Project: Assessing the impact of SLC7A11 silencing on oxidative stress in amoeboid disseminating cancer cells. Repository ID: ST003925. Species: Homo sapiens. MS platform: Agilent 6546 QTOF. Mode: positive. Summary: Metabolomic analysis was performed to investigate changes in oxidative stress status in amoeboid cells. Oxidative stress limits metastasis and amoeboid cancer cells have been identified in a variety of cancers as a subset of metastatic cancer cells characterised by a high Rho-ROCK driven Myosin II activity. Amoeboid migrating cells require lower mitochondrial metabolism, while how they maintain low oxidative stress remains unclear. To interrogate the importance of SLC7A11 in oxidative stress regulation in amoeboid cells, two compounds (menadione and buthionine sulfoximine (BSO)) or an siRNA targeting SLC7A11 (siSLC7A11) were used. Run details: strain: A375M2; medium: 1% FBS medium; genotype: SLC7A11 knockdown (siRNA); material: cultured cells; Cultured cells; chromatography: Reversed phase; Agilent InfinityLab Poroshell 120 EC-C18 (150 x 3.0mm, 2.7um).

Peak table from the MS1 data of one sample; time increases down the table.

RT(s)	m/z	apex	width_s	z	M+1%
458	780.752	4.4e3	35	-	-
459	104.950	8.7e3	6	-	-
459	103.955	7.9e3	6	-	-
459	148.970	6.7e3	7	-	-
459	231.015	4.1e3	11	-	-
459	478.807	3.9e3	19	-	-
460	235.083	7.1e3	9	-	-
460	122.080	4.4e3	9	-	-
460	226.896	4.0e3	25	-	-
460	624.947	3.9e3	6	-	-
461	448.983	1.4e4	7	-	-
461	319.026	1.1e4	6	-	-
461	153.995	6.5e3	6	-	-
461	127.072	6.1e3	42	-	-
461	744.210	6.0e3	7	-	-
461	137.985	4.8e3	4	-	-
462	169.096	7.9e3	10	-	-
462	240.169	7.6e3	4	-	-
462	470.965	6.2e3	6	-	-
462	174.877	5.6e3	34	-	-
462	624.943	5.4e3	7	-	-
462	303.048	4.6e3	6	-	-
462	181.930	3.9e3	56	-	-
463	295.125	1.9e4	6	1	21
463	200.091	1.7e4	5	1	12
463	397.206	1.1e4	5	1	14
463	273.143	1.0e4	5	-	-
463	227.138	7.3e3	5	-	-
463	786.764	3.9e3	44	-	-
464	117.930	1.5e4	46	-	-
464	104.106	3.8e3	44	-	-
465	398.880	4.4e3	13	-	-
465	654.766	4.3e3	36	-	-
465	106.948	4.0e3	10	-	-
466	456.825	1.1e4	43	-	-
466	186.111	8.0e3	6	-	-
466	121.050	6.6e3	16	-	-
466	206.928	4.5e3	24	-	-
466	320.851	4.4e3	33	-	-
466	416.834	3.8e3	49	-	-
